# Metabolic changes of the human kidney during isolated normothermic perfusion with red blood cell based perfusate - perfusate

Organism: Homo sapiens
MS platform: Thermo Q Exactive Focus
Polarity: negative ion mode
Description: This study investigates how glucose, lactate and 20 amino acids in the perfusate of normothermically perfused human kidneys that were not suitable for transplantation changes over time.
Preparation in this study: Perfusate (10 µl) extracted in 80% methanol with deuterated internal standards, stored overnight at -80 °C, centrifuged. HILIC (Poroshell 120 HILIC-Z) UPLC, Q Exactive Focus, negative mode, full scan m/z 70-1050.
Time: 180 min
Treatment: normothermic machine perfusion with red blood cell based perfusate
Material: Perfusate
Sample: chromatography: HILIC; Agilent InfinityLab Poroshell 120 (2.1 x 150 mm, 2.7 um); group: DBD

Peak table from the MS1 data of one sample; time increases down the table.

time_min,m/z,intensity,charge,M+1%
1.52,117.056,4.8e4,-,-
1.53,75.009,1.2e5,-,-
1.53,227.041,1.2e5,-,-
1.53,96.976,7.5e4,-,-
1.53,147.066,6.4e4,-,-
1.53,100.985,3.0e4,-,-
1.53,577.135,2.9e4,-,-
1.53,115.004,2.2e5,-,-
1.53,235.973,5.5e4,-,-
1.53,154.947,3.9e4,-,-
1.53,123.012,3.8e4,-,-
1.53,142.996,3.4e4,-,-
1.53,153.992,3.3e4,-,-
1.53,382.332,3.0e4,-,-
1.54,99.006,1.5e5,-,-
1.54,168.050,5.1e4,-,-
1.54,117.019,4.8e4,-,-
1.54,127.897,4.0e4,-,-
1.54,98.972,6.1e4,-,-
1.54,288.083,2.9e4,-,-
1.55,156.998,8.4e4,-,-
1.55,173.009,5.1e4,-,-
1.56,169.025,4.3e4,-,-
1.56,131.010,2.8e4,-,-
1.56,83.025,5.1e4,-,-
1.56,123.027,4.5e4,-,-
1.56,101.981,3.5e4,-,-
1.57,123.902,2.4e5,-,-
1.57,125.900,8.2e4,-,-
1.57,147.946,6.2e4,-,-
1.57,214.047,5.9e4,-,-
1.57,235.953,4.7e4,-,-
1.57,145.098,3.4e4,-,-
1.57,73.970,2.9e4,-,-
1.57,122.033,2.8e4,-,-
1.58,146.908,1.8e5,-,-
1.58,183.934,1.3e5,-,-
1.58,159.869,9.9e4,-,-
1.58,186.077,8.4e4,-,-
1.58,181.917,4.7e4,-,-
1.58,304.078,4.6e4,-,-
1.58,224.803,4.5e4,-,-
1.58,171.831,3.3e4,-,-
1.58,226.801,3.1e4,-,-
1.58,179.918,1.1e5,-,-
1.58,247.990,1.1e5,-,-
1.58,85.029,5.3e4,-,-
1.58,162.982,5.2e4,-,-
1.58,149.944,3.7e4,-,-
1.59,137.035,1.1e5,-,-
1.60,154.915,3.1e4,-,-
1.61,232.979,4.2e4,-,-
1.61,199.823,6.9e4,-,-
1.61,248.946,3.1e4,-,-
1.62,240.064,6.3e4,-,-
1.62,180.999,4.6e4,-,-
1.62,254.961,3.7e4,-,-
1.63,201.821,9.6e4,-,-
1.63,148.906,7.2e4,-,-
1.63,124.040,3.2e4,-,-
1.63,113.097,2.0e5,-,-
1.63,135.047,6.2e4,-,-
1.63,185.996,2.9e4,-,-
1.63,186.973,2.8e4,-,-
1.64,119.000,3.3e4,-,-
1.64,353.160,2.2e5,-,-
1.64,428.102,7.7e4,-,-
1.64,116.071,4.8e4,-,-
1.64,217.878,4.2e4,-,-
1.64,143.991,3.3e4,-,-
1.64,244.897,3.0e4,-,-
1.64,215.092,2.9e4,-,-
1.65,368.081,1.5e5,-,-
1.65,180.813,9.6e4,-,-
1.66,332.083,1.0e5,-,-
1.66,343.025,7.6e4,-,-
1.66,147.004,4.1e4,-,-
1.66,222.764,3.4e4,-,-
1.66,201.077,2.9e4,-,-
1.66,343.284,2.8e4,-,-
1.66,158.913,2.8e4,-,-
1.66,115.004,2.5e5,-,-
1.66,103.040,1.5e5,-,-
1.66,145.087,3.9e4,-,-
1.67,178.815,2.5e5,-,-
1.67,159.102,1.9e5,-,-
1.67,121.039,1.2e5,-,-
1.67,243.179,7.7e4,-,-
1.67,185.045,7.4e4,-,-
1.67,173.072,6.3e4,-,-
1.67,268.031,5.8e4,-,-
1.67,305.160,4.0e4,-,-
1.67,450.084,2.9e4,-,-
1.68,234.976,2.2e5,-,-
1.68,113.022,1.3e5,-,-
1.68,360.115,1.0e5,-,-
1.68,236.971,7.8e4,-,-
1.68,168.999,7.6e4,-,-
1.68,188.075,4.9e4,-,-
1.68,160.914,4.8e4,-,-
1.68,163.076,4.2e4,-,-
1.68,169.849,4.2e4,-,-
1.68,111.000,3.3e4,-,-
1.68,176.817,1.6e5,-,-
1.68,92.034,8.5e4,-,-
1.68,113.024,2.9e4,-,-
1.69,127.040,2.4e5,-,-
1.69,127.001,2.3e5,-,-
1.69,142.917,9.2e4,-,-
1.69,181.009,6.8e4,-,-
1.69,164.056,6.7e4,-,-
1.69,223.020,5.4e4,-,-
1.69,114.019,4.1e4,-,-
1.69,143.035,4.0e4,-,-
1.69,163.008,3.7e4,-,-
1.69,101.024,1.2e5,-,-
1.69,174.059,1.1e5,-,-
1.69,130.087,1.0e5,-,-
1.71,119.069,3.5e4,-,-
1.71,300.093,3.7e4,-,-
1.72,192.856,5.5e4,-,-
1.72,254.015,4.8e4,-,-
1.73,119.000,3.3e4,-,-
1.74,190.859,8.7e4,-,-
1.74,247.892,5.3e4,-,-
1.74,215.781,3.1e4,-,-
1.75,220.873,7.0e4,-,-
1.75,105.019,6.2e4,-,-
1.75,213.784,4.0e4,-,-
1.75,218.876,2.3e5,-,-
1.75,214.021,6.2e4,-,-
1.75,233.810,4.2e4,-,-
1.75,148.970,3.1e4,-,-
1.75,404.058,3.0e4,-,-
1.76,129.019,2.3e5,-,-
1.76,178.844,1.1e5,-,-
1.76,180.842,1.1e5,-,-
1.76,344.037,5.9e4,-,-
1.76,160.043,2.8e4,-,-
1.76,143.868,5.7e4,-,-
1.76,235.808,4.4e4,-,-
1.77,193.854,1.7e5,-,-
1.78,169.834,1.8e5,-,-
1.78,243.135,3.7e4,-,-
1.78,167.837,1.5e5,-,-
1.78,171.831,1.0e5,-,-
1.78,125.900,7.6e4,-,-
1.78,226.996,7.4e4,-,-
1.78,168.832,5.9e4,-,-
1.78,208.934,4.3e4,-,-
1.79,136.863,1.6e5,-,-
1.79,209.949,5.7e4,-,-
1.80,166.835,1.5e5,-,-
1.80,229.119,7.6e4,-,-
1.80,195.851,3.8e4,-,-
1.81,138.890,9.0e4,-,-
1.82,206.792,2.9e4,-,-
1.83,192.911,7.0e4,-,-
1.83,208.921,7.3e4,-,-
1.83,208.789,4.5e4,-,-
1.85,153.868,1.2e5,-,-
1.85,155.865,7.9e4,-,-
1.85,215.138,3.9e4,-,-
1.85,389.137,3.0e4,-,-
1.85,235.120,6.1e4,-,-
1.85,194.093,4.4e4,-,-
1.86,134.854,3.4e4,-,-
1.86,189.139,1.1e5,-,-
1.87,180.078,4.6e4,-,-
1.87,125.900,4.1e4,-,-
1.87,134.080,3.0e4,-,-
1.88,192.077,3.9e4,-,-
1.89,319.152,3.9e4,-,-
1.89,333.131,3.0e4,-,-
1.89,407.032,6.4e4,-,-
1.89,214.859,4.0e4,-,-
1.89,150.002,3.0e4,-,-
1.90,338.067,4.2e4,-,-
1.90,351.070,2.8e4,-,-
1.91,151.043,1.6e5,-,-
1.91,336.070,9.8e4,-,-
1.91,217.854,9.5e4,-,-
1.91,113.926,6.9e4,-,-
1.91,154.947,4.7e4,-,-
1.91,254.961,2.9e4,-,-
1.91,131.944,1.5e5,-,-
1.91,372.303,5.1e4,-,-
1.91,186.973,4.3e4,-,-
1.91,162.940,3.8e4,-,-
1.91,344.037,3.8e4,-,-
1.91,144.973,3.4e4,-,-
1.91,107.923,3.1e4,-,-
1.91,160.045,2.9e4,-,-
1.91,133.923,2.9e4,-,-
1.92,177.905,5.7e4,-,-
1.92,232.979,5.5e4,-,-
1.92,179.902,4.4e4,-,-
1.92,173.957,3.9e4,-,-
1.92,116.962,3.8e4,-,-
1.93,100.933,1.5e5,-,-
1.93,176.983,1.2e5,-,-
1.93,166.022,1.1e5,-,-
1.93,156.999,9.7e4,-,-
1.93,152.939,7.8e4,-,-
1.93,128.950,7.6e4,-,-
1.93,76.970,4.4e4,-,-
1.93,404.058,3.9e4,-,-
1.93,212.002,7.6e4,-,-
1.93,428.102,4.3e4,-,-
1.93,368.081,4.0e4,-,-
1.93,201.017,3.9e4,-,-
1.93,357.937,3.4e4,-,-
1.93,119.976,3.0e4,-,-
1.93,167.057,2.8e4,-,-
1.93,204.924,2.8e4,-,-
1.94,156.005,1.3e5,-,-
1.94,210.931,3.2e4,-,-
1.95,118.969,8.9e4,-,-
1.95,157.006,7.2e4,-,-
1.95,99.925,6.0e4,-,-
1.96,116.972,2.6e5,-,-
1.96,217.034,9.4e4,-,-
1.96,249.099,7.8e4,-,-
1.96,122.976,3.9e4,-,-
1.96,143.991,3.4e4,-,-
1.96,136.034,2.0e5,-,-
1.96,160.046,4.8e4,-,-
1.97,223.020,5.9e4,-,-
1.97,298.156,3.2e4,-,-
1.97,231.019,3.0e4,-,-
1.97,205.159,1.6e5,-,-
1.97,196.912,2.8e4,-,-
1.98,339.199,2.6e5,1,21
1.98,236.096,1.2e5,-,-
1.98,201.906,9.8e4,-,-
1.98,171.012,7.3e4,-,-
1.98,180.033,6.7e4,-,-
1.98,337.311,6.1e4,-,-
1.98,307.264,6.0e4,-,-
1.98,224.077,5.9e4,-,-
1.98,136.991,4.4e4,-,-
1.98,250.111,4.1e4,-,-
1.98,194.987,3.5e4,-,-
1.98,96.977,3.3e4,-,-
1.99,303.232,2.2e5,1,22
1.99,297.152,1.7e5,-,-
1.99,222.080,1.7e5,-,-
1.99,213.964,1.5e5,-,-
1.99,120.035,1.2e5,-,-
1.99,192.989,9.9e4,-,-
1.99,140.986,9.7e4,-,-
1.99,309.279,9.5e4,-,-
1.99,339.326,7.5e4,-,-
1.99,280.070,6.9e4,-,-
1.99,363.251,6.5e4,-,-
1.99,305.248,5.6e4,-,-
1.99,295.264,4.2e4,-,-
1.99,173.989,3.2e4,-,-
1.99,311.295,2.4e5,1,24
1.99,367.358,1.5e5,1,24
1.99,343.265,8.4e4,-,-
1.99,329.269,7.5e4,-,-
1.99,395.389,6.8e4,-,-
1.99,381.373,6.6e4,-,-
1.99,327.232,6.6e4,-,-
1.99,143.023,6.1e4,-,-
1.99,239.129,5.3e4,-,-
1.99,131.957,4.9e4,-,-
1.99,353.342,4.1e4,-,-
1.99,221.067,3.8e4,-,-
1.99,192.034,3.6e4,-,-
2.00,365.267,1.8e5,1,23
2.00,158.049,1.5e5,-,-
2.00,341.222,1.3e5,-,-
2.00,344.285,7.9e4,-,-
2.00,197.060,7.4e4,-,-
2.00,375.220,6.9e4,-,-
2.00,297.279,6.4e4,-,-
2.00,136.028,5.6e4,-,-
2.00,110.976,5.4e4,-,-
2.00,277.059,5.4e4,-,-
2.00,207.012,5.1e4,-,-
2.00,137.024,4.8e4,-,-
2.00,95.980,4.8e4,-,-
2.00,343.219,4.6e4,-,-
2.00,567.535,4.5e4,-,-
2.00,209.933,4.1e4,-,-
2.00,194.049,4.1e4,-,-
2.00,294.183,3.4e4,-,-
2.00,244.961,3.4e4,-,-
2.00,267.233,2.5e5,1,19
2.00,343.285,1.7e5,-,-
2.00,301.238,1.3e5,-,-
2.00,315.041,1.1e5,-,-
2.00,349.205,9.6e4,-,-
2.00,179.057,9.2e4,-,-
2.00,315.209,7.9e4,-,-
2.00,570.350,7.5e4,-,-
2.00,309.174,7.5e4,-,-
2.00,277.217,7.3e4,-,-
2.00,365.236,6.8e4,-,-
2.00,422.116,6.4e4,-,-
2.00,278.073,6.1e4,-,-
2.00,88.004,6.0e4,-,-
2.00,152.002,5.9e4,-,-
2.00,270.088,5.9e4,-,-
2.00,279.993,5.6e4,-,-
2.00,92.025,5.5e4,-,-
2.00,225.069,4.9e4,-,-
2.00,306.013,4.1e4,-,-
2.00,197.031,3.9e4,-,-
2.00,287.082,3.9e4,-,-
2.00,133.992,3.8e4,-,-
2.00,303.038,3.8e4,-,-
2.00,331.264,3.6e4,-,-
2.00,295.107,3.2e4,-,-
2.01,124.984,2.2e5,-,-
2.01,313.191,2.2e5,1,21
2.01,349.352,1.8e5,-,-
2.01,229.057,1.4e5,-,-
2.01,280.991,1.4e5,-,-
2.01,336.374,1.3e5,-,-
2.01,404.014,1.3e5,1,30
2.01,510.611,1.2e5,-,-
2.01,511.472,1.1e5,-,-
2.01,539.504,1.1e5,-,-
2.01,542.318,9.8e4,-,-
2.01,215.032,8.5e4,-,-
2.01,289.193,7.0e4,-,-
2.01,315.382,6.7e4,-,-
2.01,378.312,5.8e4,-,-
2.01,341.269,5.0e4,-,-
2.01,218.991,4.7e4,-,-
2.01,185.048,4.6e4,-,-
2.01,162.913,4.2e4,-,-
2.01,166.914,4.1e4,-,-
2.01,116.035,4.0e4,-,-
2.01,165.055,3.4e4,-,-
2.01,179.035,3.4e4,-,-
2.01,201.032,3.3e4,-,-
2.01,179.082,3.0e4,-,-
2.01,290.347,2.3e5,1,14
2.01,121.944,2.0e5,-,-
2.01,213.186,1.7e5,-,-
2.01,327.253,1.6e5,1,18
2.01,239.201,1.4e5,-,-
2.01,225.186,1.2e5,-,-
2.01,187.097,9.8e4,-,-
2.01,312.329,9.7e4,-,-
2.01,338.961,9.1e4,-,-
2.01,323.189,8.3e4,-,-
2.01,337.204,7.7e4,-,-
2.01,251.352,6.5e4,-,-
2.01,289.341,5.7e4,-,-
2.01,336.205,5.6e4,-,-
2.01,176.884,5.4e4,-,-
2.01,173.082,5.3e4,-,-
2.01,302.984,4.9e4,-,-
2.01,377.450,4.4e4,-,-
2.01,99.962,3.8e4,-,-
2.01,340.958,3.7e4,-,-
2.01,541.456,3.7e4,-,-
2.01,187.028,3.6e4,-,-
2.01,243.992,3.5e4,-,-
2.01,202.960,3.0e4,-,-
2.02,313.385,1.3e5,-,-
2.02,214.047,7.9e4,-,-
2.02,326.047,7.1e4,-,-
2.02,223.097,6.5e4,-,-
2.02,300.376,5.7e4,-,-
2.02,169.063,4.9e4,-,-
2.02,238.343,4.8e4,-,-
2.02,313.238,4.4e4,-,-
2.02,425.363,4.3e4,-,-
2.02,123.022,4.3e4,-,-
2.02,205.035,4.0e4,-,-
2.02,157.976,3.9e4,-,-
2.02,357.937,3.6e4,-,-
2.02,287.222,3.5e4,-,-
2.02,282.067,3.4e4,-,-
2.02,354.992,3.4e4,-,-
2.02,609.139,3.1e4,-,-
2.02,395.987,3.0e4,-,-
2.03,174.887,1.7e5,-,-
2.03,297.243,1.4e5,1,23
2.03,272.063,1.4e5,-,-
2.03,185.154,1.2e5,-,-
2.03,165.894,1.2e5,-,-
2.03,108.902,8.6e4,-,-
2.03,248.080,5.8e4,-,-
2.03,439.969,5.5e4,-,-
2.03,154.881,5.3e4,-,-
2.03,368.002,3.3e4,-,-
2.03,141.914,2.9e4,-,-
2.03,144.111,2.5e5,-,-
2.03,150.886,1.9e5,-,-
2.03,163.040,1.6e5,-,-
2.03,152.883,1.6e5,-,-
2.03,241.012,1.4e5,-,-
2.03,163.896,1.2e5,-,-
